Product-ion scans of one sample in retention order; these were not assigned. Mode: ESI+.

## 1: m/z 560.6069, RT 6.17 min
strong (>30%): 399.2800 398.3103
medium (5-30%): 542.1235 541.3666 541.0781 380.4454 380.3053 367.3806 366.3647 255.1751

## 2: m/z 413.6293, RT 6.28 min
strong (>30%): 397.2996 396.2597 394.2940 382.2944
medium (5-30%): 383.3180 269.1922 251.1579 195.0732 178.0925 143.0086

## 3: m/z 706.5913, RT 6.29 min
strong (>30%): 647.3102 561.3225 560.3451 398.3140
medium (5-30%): 704.3486 688.3232 687.2066 562.2848 399.3165 380.3465

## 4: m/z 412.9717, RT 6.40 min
strong (>30%): 397.2487 267.0870
medium (5-30%): 410.3212 398.2411 396.3900 396.2152 394.3146 382.2951 340.1832 173.0734

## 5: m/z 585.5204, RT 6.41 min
strong (>30%): 525.2363
medium (5-30%): 526.2468 524.3385 353.1470
weak (<5%): 527.1673

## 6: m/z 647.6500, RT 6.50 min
strong (>30%): 630.2787 629.2904 604.2324 603.2818
medium (5-30%): 619.3591 611.2692 601.3524 585.3009 558.3234 557.3063

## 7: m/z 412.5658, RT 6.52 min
strong (>30%): 397.2171 396.2725 395.1938 394.1476 267.1186
medium (5-30%): 393.2258 384.2016 382.2099 336.1991 128.0012

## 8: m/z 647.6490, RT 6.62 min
strong (>30%): 629.2457 604.2623 603.3030
medium (5-30%): 630.2866 619.2874 601.3613 585.2465 575.3568 557.3538 500.3205

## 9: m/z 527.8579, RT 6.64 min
strong (>30%): 509.2531 457.1960 441.1977 367.1711 355.1132
medium (5-30%): 510.2639 459.2425 458.1727 439.2065 273.0701

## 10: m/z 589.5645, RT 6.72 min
strong (>30%): 393.1606 322.1415
medium (5-30%): 394.1731 382.2159 381.1787 323.1231 294.0299 268.0953 209.0756 181.1370

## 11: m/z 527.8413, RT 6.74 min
strong (>30%): 510.2177 509.2686 457.2023 441.1965 355.1708
medium (5-30%): 512.2960 511.1829 458.2447 368.2130 367.1899

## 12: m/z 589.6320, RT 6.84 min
strong (>30%): 393.1988 322.1338
medium (5-30%): 571.2892 570.2159 394.1966 381.1787 323.1674 268.1566 209.0701 181.0519

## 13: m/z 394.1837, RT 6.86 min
strong (>30%): 392.2608 379.2739 377.1841 376.2090 374.0993 267.1298 225.0395 166.1541 164.1454 150.0941

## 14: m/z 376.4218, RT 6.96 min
strong (>30%): 358.1338 340.1612 330.1664 314.0488 290.0989 203.1321 174.0218 161.0800 130.0435
medium (5-30%): 173.1393

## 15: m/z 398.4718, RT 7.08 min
strong (>30%): 396.2629 383.1819 382.2989 327.2682 253.1322 211.1099 197.0405 185.1098 159.1013 157.0874

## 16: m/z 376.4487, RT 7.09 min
strong (>30%): 359.2057 358.0797 340.1815 330.1215 314.1710 300.1649 203.1487 161.0994
medium (5-30%): 317.0280 299.2106

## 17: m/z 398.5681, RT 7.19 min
strong (>30%): 396.2769 383.2148 382.2475 368.0562 327.2609 253.1974 159.0331 157.0669
medium (5-30%): 144.9915 143.1047

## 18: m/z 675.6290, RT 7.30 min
strong (>30%): 658.2982 657.3182 632.3141 631.3277
medium (5-30%): 647.3256 633.2452 629.3332 613.2997 586.3281 585.3299

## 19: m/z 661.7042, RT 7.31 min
strong (>30%): 643.2828 629.2659 618.2792 617.3007
medium (5-30%): 644.2969 633.2736 630.1872 599.2643 585.2714 571.3276

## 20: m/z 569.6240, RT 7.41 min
strong (>30%): 510.2651 509.2939
medium (5-30%): 353.1780
weak (<5%): 511.2920 354.1851

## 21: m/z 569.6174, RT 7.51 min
strong (>30%): 509.2680
medium (5-30%): 510.2612 353.1668
weak (<5%): 511.2435 354.1676

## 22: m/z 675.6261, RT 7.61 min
strong (>30%): 657.3153 632.2977 631.3080
medium (5-30%): 659.3600 658.2849 647.3734 629.3688 613.3233 603.3327 585.3134

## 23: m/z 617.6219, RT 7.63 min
strong (>30%): 421.2012 393.2095 322.1364
medium (5-30%): 422.2055 420.6621 409.2234 323.1577 294.1611 209.0793 181.0984

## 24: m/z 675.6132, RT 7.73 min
strong (>30%): 657.2949 632.3071 631.2872
medium (5-30%): 659.2812 658.3128 647.3717 629.3524 613.2668 586.2584 585.3049

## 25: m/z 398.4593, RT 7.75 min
strong (>30%): 381.1767 380.1491 379.2501 379.0300 378.1065 368.1398 341.1810 339.2282 309.0052 253.1753

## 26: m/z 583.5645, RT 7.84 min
strong (>30%): 510.2202 509.2562
medium (5-30%): 511.2584 353.1569
weak (<5%): 354.1535

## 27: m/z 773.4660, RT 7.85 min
strong (>30%): 398.1386
medium (5-30%): 602.0720 399.1173
weak (<5%): 737.2410 601.1208 397.1153 396.1422

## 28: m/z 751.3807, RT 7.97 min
strong (>30%): 358.1133 340.1353
medium (5-30%): 733.2101 715.2449 376.1726 358.9241 341.0504 322.1384 293.0087 292.1406

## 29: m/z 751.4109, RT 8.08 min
strong (>30%): 734.2808 733.1808 732.3005 731.2380 715.2205 437.0983 374.0998 358.1384 340.1415 336.2313

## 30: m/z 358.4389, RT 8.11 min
strong (>30%): 340.1581
medium (5-30%): 341.1481 330.1454 315.1130 314.1679 312.1936 292.1206 290.1038 186.2109 170.0558

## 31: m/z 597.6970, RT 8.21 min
strong (>30%): 510.2523 509.2738
medium (5-30%): 353.1923
weak (<5%): 511.2485 354.1589

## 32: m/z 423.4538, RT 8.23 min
strong (>30%): 406.2485 405.1890 395.2638
medium (5-30%): 407.2547 404.2198 396.2149 387.2377 379.3064 378.2672 325.2193

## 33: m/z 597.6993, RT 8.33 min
strong (>30%): 510.2417 509.2560
medium (5-30%): 511.2395 353.1570
weak (<5%): 579.1891 354.1451

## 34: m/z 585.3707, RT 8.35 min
strong (>30%): 568.0359 567.0206
medium (5-30%): 569.4146 569.0076 566.2975 566.0890 526.1455 510.2737 353.0741 314.0468

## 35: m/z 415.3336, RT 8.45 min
strong (>30%): 119.1063
medium (5-30%): 397.1741 295.0618 279.0714 277.0217 275.0373 229.0444 133.0782 127.0495 120.1039

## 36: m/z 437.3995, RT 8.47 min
strong (>30%): 357.2484 303.0948
medium (5-30%): 420.1937 419.2147 418.2406 417.1355 407.1570 358.2419 304.0285 279.0062

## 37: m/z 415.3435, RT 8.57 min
strong (>30%): 119.0907
medium (5-30%): 398.2361 397.1894 386.1618 295.0474 277.0936 258.9630 133.0210 127.0458 120.1484

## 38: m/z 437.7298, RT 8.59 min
strong (>30%): 420.2174
medium (5-30%): 421.2278 408.2453 402.1753 324.1672 303.0489 283.1933 253.1413 234.0061 208.0553

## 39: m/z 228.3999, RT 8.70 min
strong (>30%): 209.0219 181.1781 156.1165 151.9591 140.0209 139.0844

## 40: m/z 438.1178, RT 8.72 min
strong (>30%): 421.1842 420.2239
medium (5-30%): 419.2343 418.2575 408.1434 402.1830 357.2665 324.1716 303.0831 264.0390

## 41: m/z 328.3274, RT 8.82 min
strong (>30%): 311.1446 310.1895 293.1226 202.0248
medium (5-30%): 312.2056 282.2858 265.1425 258.1127 241.0840 137.1301

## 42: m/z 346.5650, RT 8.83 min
strong (>30%): 328.1616
medium (5-30%): 329.2034 311.1396 310.1777
weak (<5%): 312.0845 267.1903 200.1389

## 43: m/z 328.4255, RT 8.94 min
strong (>30%): 311.1706 310.1555 202.0068
medium (5-30%): 309.2158 293.2084 267.0565 265.1366 241.0892 216.0478 137.1590

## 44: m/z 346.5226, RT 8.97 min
strong (>30%): 328.1711
medium (5-30%): 329.2582 311.2635 310.1315
weak (<5%): 344.2932 327.1711 282.1483 254.2200 175.0776 174.0809

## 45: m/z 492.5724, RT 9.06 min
strong (>30%): 475.2769 474.2802 456.2775
medium (5-30%): 457.2931
weak (<5%): 476.2548 458.2706 438.2791 294.0760 276.0612 258.1484

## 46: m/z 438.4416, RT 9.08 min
strong (>30%): 420.2037
medium (5-30%): 421.1866 408.1453 402.1900 354.1116 324.1625 264.0681 253.1222 233.9894 208.0383

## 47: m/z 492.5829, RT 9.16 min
strong (>30%): 474.2872 456.2763
medium (5-30%): 475.2644 457.2670 438.2858 276.0706
weak (<5%): 476.2987 458.2961 360.1807 294.0602

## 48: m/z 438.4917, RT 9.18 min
strong (>30%): 421.2360 420.2024
medium (5-30%): 408.1943 342.1746 341.1793 303.0976 234.0343 208.0197 198.1095 173.1124

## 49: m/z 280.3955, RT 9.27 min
strong (>30%): 263.1746 245.1988
medium (5-30%): 264.1794 246.2169 175.0921 161.1322 149.1195 147.1114 135.1128 133.0980

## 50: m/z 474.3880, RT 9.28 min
strong (>30%): 457.2939 456.2842
medium (5-30%): 458.2847 455.3158 318.0916
weak (<5%): 438.2263 386.1903 384.1863 374.1701 276.0731

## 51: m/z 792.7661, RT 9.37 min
strong (>30%): 729.2559 728.3247
medium (5-30%): 730.2933

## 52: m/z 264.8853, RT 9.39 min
strong (>30%): 246.2032 245.2212 121.0708
medium (5-30%): 219.1157 191.0298 163.0233 147.0935 137.0643 135.0402 123.1032

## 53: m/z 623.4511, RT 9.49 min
strong (>30%): 569.1871 552.1909 551.1161 495.1868 477.2237 423.1677 369.0887 336.1554
medium (5-30%): 605.3233 570.1990

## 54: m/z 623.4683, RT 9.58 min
strong (>30%): 605.2925 604.2872 569.1653 551.1870 495.1857 477.1748 423.1511 369.1095 336.2037
medium (5-30%): 606.3893

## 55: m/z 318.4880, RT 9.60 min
strong (>30%): 300.2050 282.2892
medium (5-30%): 301.2294 299.1407 283.2444 270.2904 264.3094
weak (<5%): 254.3050 249.0843 109.1198

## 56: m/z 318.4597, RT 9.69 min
strong (>30%): 300.2861 282.2448
medium (5-30%): 301.2627 273.3349 265.1547 219.1780 165.1524
weak (<5%): 283.2194 188.8963 149.1158

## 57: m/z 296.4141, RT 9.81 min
strong (>30%): 279.2141
medium (5-30%): 280.1795 278.1782 277.1877 261.2285 243.1622 170.1054
weak (<5%): 233.2184 135.1269 121.0466

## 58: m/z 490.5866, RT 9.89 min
strong (>30%): 472.2476 454.2952
medium (5-30%): 474.2839 473.2697 455.2595 436.2714
weak (<5%): 437.3505 298.0498 292.0776 256.0168

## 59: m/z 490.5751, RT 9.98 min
strong (>30%): 473.2488 472.2739 455.2715 454.2903
medium (5-30%): 437.3186 436.2881
weak (<5%): 474.2556 456.3206 292.0444 230.1081

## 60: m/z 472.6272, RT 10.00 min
strong (>30%): 454.2956
medium (5-30%): 456.2648 455.2883 316.0889
weak (<5%): 358.1589 342.1559 317.2072 274.0723 248.0532

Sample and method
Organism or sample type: Fungi
MS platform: amaZon X
Preparation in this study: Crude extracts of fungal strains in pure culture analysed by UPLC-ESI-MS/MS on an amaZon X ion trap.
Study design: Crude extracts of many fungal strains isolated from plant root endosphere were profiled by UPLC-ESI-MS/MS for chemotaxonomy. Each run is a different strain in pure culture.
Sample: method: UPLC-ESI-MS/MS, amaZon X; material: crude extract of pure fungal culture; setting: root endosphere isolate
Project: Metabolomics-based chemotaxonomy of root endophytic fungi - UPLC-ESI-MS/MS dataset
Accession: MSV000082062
